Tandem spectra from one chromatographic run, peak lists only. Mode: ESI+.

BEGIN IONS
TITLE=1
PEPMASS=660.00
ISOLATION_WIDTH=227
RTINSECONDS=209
59.061 100
91.063 62
100.116 69
112.051 52
114.092 60
136.062 76
152.057 69
164.921 69
237.079 92
371.102 37
END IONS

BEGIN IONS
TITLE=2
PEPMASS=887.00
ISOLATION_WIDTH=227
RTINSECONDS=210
72.081 27
89.113 37
91.063 36
97.032 27
112.051 62
136.062 80
142.939 37
152.057 100
164.921 52
167.056 26
END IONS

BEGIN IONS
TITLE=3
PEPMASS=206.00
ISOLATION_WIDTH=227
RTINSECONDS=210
55.018 31
55.055 34
59.061 38
81.052 39
95.028 67
96.049 48
98.979 29
100.116 37
111.044 31
113.035 100
END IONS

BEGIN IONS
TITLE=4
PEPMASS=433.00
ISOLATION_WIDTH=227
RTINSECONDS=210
55.055 34
59.061 100
62.929 34
91.060 21
98.988 17
100.116 40
114.092 36
206.983 42
208.981 19
210.149 28
END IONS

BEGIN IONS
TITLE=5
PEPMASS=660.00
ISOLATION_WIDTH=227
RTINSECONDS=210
59.061 100
91.063 79
97.032 45
100.116 72
112.051 67
114.091 62
136.062 85
152.057 70
164.921 63
237.079 78
END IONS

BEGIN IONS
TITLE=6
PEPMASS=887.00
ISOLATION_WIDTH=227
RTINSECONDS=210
72.081 21
73.047 18
89.113 31
91.063 27
97.032 21
112.051 46
136.062 69
142.939 28
152.057 100
164.921 35
END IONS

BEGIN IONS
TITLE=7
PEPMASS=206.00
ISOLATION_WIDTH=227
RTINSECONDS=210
55.018 33
55.055 39
59.061 41
81.052 42
95.028 80
95.054 32
96.049 52
100.116 41
111.044 34
113.035 100
END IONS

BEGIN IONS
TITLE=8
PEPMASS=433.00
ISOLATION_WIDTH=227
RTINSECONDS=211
55.055 36
59.061 100
62.929 35
91.060 22
98.988 20
100.116 41
114.092 31
206.983 38
208.981 18
210.149 27
END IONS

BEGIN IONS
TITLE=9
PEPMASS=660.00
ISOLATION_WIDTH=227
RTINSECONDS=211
59.061 100
91.063 82
97.032 37
100.116 75
112.051 64
114.091 54
136.062 94
152.057 67
164.921 73
237.079 77
END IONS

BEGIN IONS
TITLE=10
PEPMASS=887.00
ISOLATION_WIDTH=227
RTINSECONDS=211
89.113 25
91.063 29
97.032 22
112.051 65
126.055 23
136.062 82
142.939 25
152.057 100
164.921 44
167.055 24
END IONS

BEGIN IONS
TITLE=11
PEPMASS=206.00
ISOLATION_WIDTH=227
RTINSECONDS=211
55.018 30
55.055 32
59.061 41
81.052 41
95.028 67
95.054 32
96.049 45
100.116 40
111.044 31
113.035 100
END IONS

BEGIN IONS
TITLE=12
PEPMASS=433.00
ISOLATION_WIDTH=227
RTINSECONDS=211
55.055 35
59.061 100
62.929 34
91.060 21
98.988 20
100.116 40
114.092 29
206.983 37
208.981 19
210.149 27
END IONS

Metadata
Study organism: Air samples (PM2.5)
MS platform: Q Exactive HF-X
Preparation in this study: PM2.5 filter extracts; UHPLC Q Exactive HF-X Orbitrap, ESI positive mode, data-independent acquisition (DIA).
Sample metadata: setting: ambient air, Maldives; method: Q Exactive HF-X Orbitrap, ESI positive, DIA; material: PM2.5 air sample
Dataset: MCOH LC-Orbitrap HRMS ESI+ POC Dataset
Keywords: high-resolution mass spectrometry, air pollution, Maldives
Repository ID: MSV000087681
